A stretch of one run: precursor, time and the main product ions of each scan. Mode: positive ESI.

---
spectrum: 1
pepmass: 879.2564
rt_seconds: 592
mz_values: [879.2559,371.0994,355.0703,797.6738,356.0652,281.0498,445.1266,429.0875,372.1021,297.0764,430.0876,357.0685,862.7965,797.6389,223.0658,373.1110,267.0014,503.1022,282.0478,341.0166,592.5451,431.1008,447.1096,819.4661,861.8046,343.0126,577.5341,283.0449]
intensity_values: [100,81,77,52,49,40,40,37,27,27,24,22,22,18,16,15,14,14,13,12,12,12,11,10,10,10,9,9]

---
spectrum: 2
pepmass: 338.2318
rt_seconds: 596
mz_values: [59.0622,60.0827,60.0657,149.0191,321.3095,303.2148,303.3105,296.1954,279.1561,256.2734,296.1536,256.2615,167.1430,88.1131,268.2655,277.9629,255.1287,153.1242,212.1413,310.2150,84.0802,279.0556,69.0686,261.2599,123.1138,205.0844,85.0884,135.1189]
intensity_values: [100,34,20,11,7,7,7,7,6,6,6,5,5,4,4,4,4,4,3,3,3,3,3,3,3,3,2,2]

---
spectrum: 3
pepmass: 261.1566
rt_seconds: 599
mz_values: [98.9753,99.9772,220.1044,242.9709,261.1580,201.0693,140.0011,142.0226,141.0021,159.0304,160.0382,88.1126,215.0962,158.9936,159.0016,160.0295,97.0709,200.9313,200.0599,178.0637,219.0618]
intensity_values: [100,46,42,39,32,30,29,23,23,23,17,16,12,11,11,9,8,8,8,7,4]

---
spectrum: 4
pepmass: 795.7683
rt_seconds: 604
mz_values: [550.4901,524.4735,522.4589,523.4704,521.4556,549.4873,496.4448,578.5219,552.5067,495.4398,551.5006,577.5195,778.6985,793.1862,211.2048,239.2373,237.2201]
intensity_values: [100,97,96,64,64,60,27,18,17,15,7,6,6,3,3,3,2]

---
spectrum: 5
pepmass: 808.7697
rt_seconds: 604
mz_values: [808.7660,549.4853,537.5172,535.5026,563.5320,509.4885,550.4979,521.4587,536.5070,791.7603,757.5851,534.4988,773.6106,508.4818,623.5019,524.4785,579.5332,522.4627]
intensity_values: [100,38,32,24,14,11,3,3,2,1,1,1,1,1,1,1,1,1]

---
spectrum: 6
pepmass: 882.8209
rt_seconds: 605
mz_values: [537.4874,623.5070,800.6840,847.7830,609.4894,549.4868,609.5425,611.5558,865.7371,563.5015,583.5287,865.7840,825.6971,535.5031,313.2751,311.2385,387.3127,577.5131,597.4923,625.5350,561.4809,535.4670,293.2258,551.5005,879.9358,509.4866,637.5652,799.6816]
intensity_values: [100,43,40,36,31,24,22,18,17,12,9,9,8,8,8,6,6,5,5,5,4,3,3,3,3,3,3,3]

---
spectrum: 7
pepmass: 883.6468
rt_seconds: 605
mz_values: [825.6910,538.4873,883.6496,537.4893,624.5089,848.7811,801.6803,610.4908,866.7726,610.5452,564.5049,623.5112,609.4901,550.4986,866.7266,612.5582,549.4847,311.2390,611.5493,536.5200,609.5366,313.2740,612.4926,866.6860,839.6468,550.4751,610.5219,839.6787]
intensity_values: [100,70,47,43,30,28,19,18,15,14,12,12,10,9,9,8,8,6,5,5,5,4,4,4,3,3,3,3]

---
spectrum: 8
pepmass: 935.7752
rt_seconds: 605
mz_values: [875.6854,853.7132,900.8015,875.6439,891.7003,877.7217,918.7659,850.6796,650.5321,59.0621,578.5239,652.5400,850.7183,918.8430,615.4968,876.6535,595.4966,549.4755,593.4630,637.4832,602.5310,664.6007,588.5095,339.2833,635.5585,662.5719,590.5359,918.8224]
intensity_values: [100,53,43,34,26,24,24,23,18,13,13,11,11,10,9,9,9,9,8,8,8,8,7,7,7,7,7,6]

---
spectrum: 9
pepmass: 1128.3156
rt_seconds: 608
mz_values: [1128.3157,429.0880,355.0698,281.0508,1111.2791,503.1075,221.0836,341.0171,295.1030,577.1249,369.1224,415.0360,207.0312,651.1465]
intensity_values: [100,12,11,4,4,4,3,2,2,1,1,1,1,1]

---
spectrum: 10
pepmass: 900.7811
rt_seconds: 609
mz_values: [900.7861,883.7524,627.5240,815.7018,579.5197,578.5076,628.5263,577.5049,626.5130,600.4951,563.5372,580.5255,551.5020,599.4908,883.7876,629.5384,576.5013,625.5153,865.8396,875.7085,581.5243,579.5522,897.9202,601.4977,581.5428,59.0634]
intensity_values: [100,3,3,3,3,2,2,2,2,2,2,1,1,1,1,1,1,1,1,1,1,1,1,1,1,1]

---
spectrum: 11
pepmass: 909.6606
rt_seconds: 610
mz_values: [564.5067,563.4999,909.6619,851.7092,892.7407,624.5064,636.5051,650.5233,610.4878,623.4978,311.2370,635.5027,609.4832,649.5172,827.6953,293.2259,312.2396,638.5198,622.4855,874.7822]
intensity_values: [100,68,38,32,25,18,18,13,11,8,7,7,6,6,5,4,4,4,3,3]

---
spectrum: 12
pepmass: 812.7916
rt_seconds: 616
mz_values: [812.7900,567.5571,539.5258,523.4717,524.4763,538.5212,566.5526,553.5123,627.5331]
intensity_values: [100,60,56,54,5,4,2,2,2]

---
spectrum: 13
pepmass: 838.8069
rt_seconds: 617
mz_values: [838.8042,549.4871,565.5410,567.5565,539.5252,593.5721,550.4906,551.5030,564.5358,538.5196,579.5245,821.7747,566.5527,592.5664]
intensity_values: [100,72,57,56,43,42,8,7,4,4,3,3,3,1]

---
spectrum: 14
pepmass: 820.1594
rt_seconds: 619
mz_values: [549.4891,547.4816,551.4967,547.4630,521.4537,801.7219,575.4948,803.6893,803.7593,538.5028,743.6260,184.0737,564.5120,803.8073,785.8378,785.6638,767.7311,743.6014,635.5747,523.4926,803.8453,784.8351,785.7805,575.5124,564.5237,523.4577,803.6432,725.5894]
intensity_values: [100,32,24,20,14,9,8,7,6,6,6,6,5,5,5,5,5,5,4,4,4,3,3,3,3,3,2,2]

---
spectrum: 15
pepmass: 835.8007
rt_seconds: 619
mz_values: [835.7917,536.5130,562.5309,577.5177,537.5114,549.4878,563.5314,564.5167,578.5244,561.4959,550.4874,564.5455,818.7356,651.5342,551.4961,239.2385,535.4944,265.2524,563.4921,535.4648,590.5601,538.4747]
intensity_values: [100,33,32,29,4,4,4,3,3,3,2,2,1,1,1,1,1,1,1,1,1,1]

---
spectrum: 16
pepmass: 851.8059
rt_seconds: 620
mz_values: [578.5156,551.4930,577.5099,579.5244,580.5276,552.4965,550.4905,576.5065,549.4858,834.7489,606.5419,605.5390,575.5002,553.5056,604.5354,554.5121,849.0594]
intensity_values: [100,95,82,82,72,71,56,40,15,13,11,11,9,6,4,4,2]

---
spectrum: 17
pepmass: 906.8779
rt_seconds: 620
mz_values: [102.1283,577.5195,649.5079,551.5068,625.5248,88.1120,74.0983,650.5081,648.5032]
intensity_values: [100,6,5,4,4,3,3,2,2]

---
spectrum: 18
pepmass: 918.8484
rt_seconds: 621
mz_values: [918.8440,88.1130,614.8928,613.8911]
intensity_values: [100,41,10,7]

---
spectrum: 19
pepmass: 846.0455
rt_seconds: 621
mz_values: [575.5020,549.4857,577.5071,661.6270,661.5989,827.7855,545.4623,573.4745,828.7198,547.4885,547.4658,547.4539,827.8383,785.6723,661.5726,575.5246,573.5049,827.7186]
intensity_values: [100,42,40,30,27,20,19,17,16,13,10,8,8,8,7,7,7,4]

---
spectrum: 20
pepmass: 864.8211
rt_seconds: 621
mz_values: [864.8194,593.5728,565.5416,575.5037,591.5579,567.5575,577.5176,576.5059,847.7951,564.5372,592.5689,59.0627]
intensity_values: [100,48,47,47,22,16,9,5,4,3,2,1]

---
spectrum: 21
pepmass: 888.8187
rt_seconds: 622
mz_values: [888.8130,567.5583,615.5459,871.7608,599.5003,589.5432,601.5209,603.5370,614.5201,287.2374,871.8043,628.5359,629.5427,538.4838,575.5035,539.4949,313.2742,591.5613,870.8774,269.2255,566.5532,203.1761,577.5168,600.5032,579.5217,564.5112,590.5369,578.5303]
intensity_values: [100,17,7,4,4,3,3,2,2,2,2,2,2,1,1,1,1,1,1,1,1,1,1,1,1,1,1,1]

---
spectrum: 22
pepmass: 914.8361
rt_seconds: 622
mz_values: [914.8340,611.8798,610.8741,612.8860,613.8932,593.5734,625.5191,567.5577,897.8048,641.5725,609.8635,615.5555,313.2559,614.8896,626.5204]
intensity_values: [100,61,61,38,16,13,11,10,10,8,8,4,2,2,2]

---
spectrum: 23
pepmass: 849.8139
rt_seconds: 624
mz_values: [576.5058,578.5209,550.4904,575.5026,577.5178,549.4873,552.5063,551.5027,604.5390,832.7480,313.2737,603.5333,847.0587,314.2778,548.4729,239.2368,263.2369,265.2523,237.2215,814.7345]
intensity_values: [100,90,84,66,59,58,49,30,11,11,5,5,4,3,3,3,2,2,2,2]

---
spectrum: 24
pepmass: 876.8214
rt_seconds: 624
mz_values: [577.5099,576.5063,603.5270,605.5408,604.5378,602.5231,579.5248,578.5217,575.5029,859.7659,601.5188,552.5067,553.5112,841.7563,873.9868,551.5018,265.2513,340.2925,339.2879]
intensity_values: [100,90,62,55,46,43,40,39,35,27,13,6,6,4,3,3,2,2,2]

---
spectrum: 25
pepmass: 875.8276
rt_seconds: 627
mz_values: [576.5056,602.5222,578.5212,575.5028,601.5181,604.5373,577.5184,858.7628,552.5060,603.5328,551.5033,840.7506,313.2722,289.2518,574.4901,263.2360,339.2892,872.9937,314.2762,290.2542,573.4871,265.2514]
intensity_values: [100,94,72,59,49,49,42,34,34,23,21,7,5,4,4,3,3,3,3,3,2,2]

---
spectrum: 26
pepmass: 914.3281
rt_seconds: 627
mz_values: [914.3270,610.8715,609.8647,611.8760,612.8839,897.7886,592.5371,593.5430,613.8887,627.5291,641.5549,626.5220,566.5222,567.5268,591.5355,640.5383,615.5224,608.8647,614.5211,565.5159,613.5079,625.5172,628.5383,641.5922,655.5602,612.5109,879.8431,896.7785]
intensity_values: [100,34,28,24,13,11,9,8,5,5,4,4,3,3,3,3,3,2,2,2,2,2,1,1,1,1,1,1]

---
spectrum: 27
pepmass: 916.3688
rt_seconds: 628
mz_values: [611.8787,612.8851,627.5341,613.8913,567.5561,643.5873,899.8308,610.8757,315.2678,593.5716,617.5703,628.5297,59.0627,614.8895,297.2556,566.5494]
intensity_values: [100,90,43,40,37,37,30,8,8,7,6,4,3,3,3,2]

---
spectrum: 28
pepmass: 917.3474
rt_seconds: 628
mz_values: [917.3463,612.8854,613.8918,628.5363,611.8766,900.8248,567.5569,644.5870,614.8959,568.5564,643.5905]
intensity_values: [100,62,40,7,6,6,4,4,4,4,3]

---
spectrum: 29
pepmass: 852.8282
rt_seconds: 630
mz_values: [579.5224,578.5200,552.5045,553.5068,577.5168,551.5016,835.7641,850.0655,239.2360,240.2398,265.2518,266.2553]
intensity_values: [100,93,74,72,51,40,8,4,4,3,2,2]

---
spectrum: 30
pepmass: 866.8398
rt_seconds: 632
mz_values: [567.5557,593.5712,577.5178,866.8372,578.5234,566.5528,592.5693,849.8141,265.2524,864.0637,255.2897,239.2368]
intensity_values: [100,95,92,84,18,10,8,6,3,3,2,2]

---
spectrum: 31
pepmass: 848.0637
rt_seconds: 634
mz_values: [577.5202,575.4960,549.4799,576.5104,551.5128,549.5279,830.7676,592.5617,548.5270,548.4947,549.5095,603.5283,603.5526,663.6079,561.5191,551.4841,547.5037,562.5346,576.5359,573.5226,566.5538,562.5162,550.5321,831.8135,578.5275,577.4839]
intensity_values: [100,92,76,15,15,14,13,11,11,10,10,9,9,9,8,8,8,7,4,4,4,4,4,3,3,2]

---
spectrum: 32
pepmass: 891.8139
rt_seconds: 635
mz_values: [592.5689,603.5356,593.5732,59.0627,591.5659,604.5332,874.8270]
intensity_values: [100,54,14,6,4,4,4]

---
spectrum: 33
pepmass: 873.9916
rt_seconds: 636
mz_values: [575.5044,616.5542,552.4977,600.5157,601.5229,615.5593,551.5445,689.6458,856.7678,577.5098,603.5130,616.5822,574.5197,599.5040,585.5350,551.5179,857.7493,855.9025,615.5245,603.5594,574.5572,552.5449,551.5090,550.5363,614.5331,602.5559]
intensity_values: [100,45,32,31,27,27,24,22,19,18,17,16,13,11,9,8,8,8,7,7,7,6,6,6,5,5]

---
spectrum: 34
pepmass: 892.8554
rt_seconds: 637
mz_values: [593.5711,892.8500,603.5339,592.5665,604.5384,875.8270,265.2529]
intensity_values: [100,99,59,9,9,5,2]

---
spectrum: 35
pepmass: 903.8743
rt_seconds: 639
mz_values: [604.5368,603.5331,886.7952,630.5543,602.5228,605.5472,629.5504,606.5496,601.5195,580.5379,578.5235,579.5352,265.2517,577.5189,552.5069,868.7826,339.2888,900.9317]
intensity_values: [100,74,22,19,15,9,8,7,7,7,6,4,4,3,3,3,3,3]

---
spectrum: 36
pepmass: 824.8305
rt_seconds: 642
mz_values: [551.5025,553.5720,535.5067,807.8008,579.5918,525.5456,552.5097,550.4877,549.4903,565.5420]
intensity_values: [100,16,12,5,3,3,3,2,2,2]

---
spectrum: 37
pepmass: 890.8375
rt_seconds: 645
mz_values: [591.5332,603.5332,617.5510,577.5170,589.5195,605.5455,579.5341,873.7952,593.5504,619.5684,575.5012]
intensity_values: [100,39,34,31,19,12,6,5,4,3,3]

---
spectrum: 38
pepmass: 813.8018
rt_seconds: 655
mz_values: [539.5281,540.5319,813.7972,538.5244,796.7723,554.5138,553.5023,537.5256,628.5383,552.5032,184.0710]
intensity_values: [100,84,78,56,20,12,12,11,7,6,5]

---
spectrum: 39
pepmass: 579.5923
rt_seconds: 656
mz_values: [301.1407,579.5887]
intensity_values: [100,27]

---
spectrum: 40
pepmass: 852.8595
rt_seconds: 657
mz_values: [553.5767,563.5390,579.5924,835.8312,578.5252,577.5186,593.5720,552.5082,567.5551,564.5430,551.5037,553.5043,552.5676,579.5115,565.5530]
intensity_values: [100,79,75,27,23,17,15,12,10,10,8,5,5,3,2]

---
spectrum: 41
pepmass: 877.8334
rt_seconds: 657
mz_values: [578.5238,577.5186,604.5380,603.5300,589.5511,59.0623,860.8214,592.5634,590.5652]
intensity_values: [100,48,45,23,12,8,5,3,3]

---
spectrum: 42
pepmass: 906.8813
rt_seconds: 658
mz_values: [605.5500,633.5825,607.5653,577.5192,579.5353,551.5038,889.8210,606.5544]
intensity_values: [100,75,69,36,23,19,4,2]

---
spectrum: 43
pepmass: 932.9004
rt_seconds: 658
mz_values: [633.5814,659.5975,577.5181,605.5495,631.5644,549.4867,661.6118,915.8359,603.5338,551.5001,687.6313,88.1129]
intensity_values: [100,86,66,33,30,11,11,10,9,8,3,3]

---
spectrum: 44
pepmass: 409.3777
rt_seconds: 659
mz_values: [149.0223,392.2871,150.0266,167.0342,191.1787,168.0364,205.1939,280.1562,226.9961,71.0873,217.1981,279.1577,262.1534,95.0882,308.1880,245.2278,130.1542,219.2056,348.9611,88.1101,149.1390,123.1199,392.3400,121.0985]
intensity_values: [100,72,51,13,11,7,6,6,5,4,4,4,4,3,3,3,3,3,3,3,2,2,2,2]

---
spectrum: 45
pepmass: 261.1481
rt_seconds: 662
mz_values: [98.9755,159.0304,140.0020,99.9787,141.0006,242.9839,88.1151,160.0029,226.1874,160.0344,174.1076,242.9243,177.0598,159.9904]
intensity_values: [100,70,64,55,53,42,29,24,23,22,15,12,10,10]

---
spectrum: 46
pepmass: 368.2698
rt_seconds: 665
mz_values: [88.1123,368.2665,89.1151,90.1176,323.3134,199.9621,302.1472]
intensity_values: [100,51,48,7,5,5,2]

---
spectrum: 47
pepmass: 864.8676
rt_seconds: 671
mz_values: [591.5693,565.5538,563.5379,847.8110,577.5176,605.5490,537.5209,579.5279,593.5823]
intensity_values: [100,88,32,19,19,8,5,4,4]

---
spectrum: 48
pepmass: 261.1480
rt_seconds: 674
mz_values: [98.9753,242.9721,158.9922,99.9799,141.0026,201.0614,140.0010,219.1110,160.0347,226.1499,102.1294,174.1147,142.0352,201.0474,148.1149,59.0619,226.1881,159.0373,156.9863,88.1113]
intensity_values: [100,79,61,52,36,31,29,26,22,20,18,17,16,12,11,10,7,6,5,4]

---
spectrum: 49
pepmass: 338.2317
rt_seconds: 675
mz_values: [59.0631,60.0827,321.3102,255.1393,279.1545,60.0648,256.2635,149.0231,296.2021,88.1111,278.9411,127.0792,153.0274,205.0840,135.1181,195.0766,177.0237,169.0886,251.1505,247.2448,237.1310,201.0364,111.0929,60.0564,153.0728]
intensity_values: [100,41,22,22,15,13,12,11,9,8,8,6,6,5,4,3,3,3,3,3,3,3,3,2,2]

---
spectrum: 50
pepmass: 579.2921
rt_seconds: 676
mz_values: [301.1407,579.2901]
intensity_values: [100,17]

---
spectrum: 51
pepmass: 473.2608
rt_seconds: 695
mz_values: [473.2650,413.2661,59.0625,301.1429,414.2685,88.1126,378.9180,415.2644,368.9035,226.9964,102.1282]
intensity_values: [100,63,13,5,5,4,2,2,2,1,1]

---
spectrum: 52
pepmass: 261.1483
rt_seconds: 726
mz_values: [98.9757,242.9741,99.9761,160.0354,159.0318,160.0014,142.0350,141.0025,201.0271,140.0014,201.0583,141.0379,160.0943,158.9928,243.1695,220.1024,200.0647,177.0724,164.9470,226.1540,156.9866,200.9258,203.0222,201.0882,244.1175,160.9887,159.9247,220.0855]
intensity_values: [100,54,37,32,30,25,25,24,23,22,20,15,15,14,13,13,13,13,12,11,10,9,9,9,8,8,8,8]

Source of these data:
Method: QTOF positive mode
Run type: pooled QC
Data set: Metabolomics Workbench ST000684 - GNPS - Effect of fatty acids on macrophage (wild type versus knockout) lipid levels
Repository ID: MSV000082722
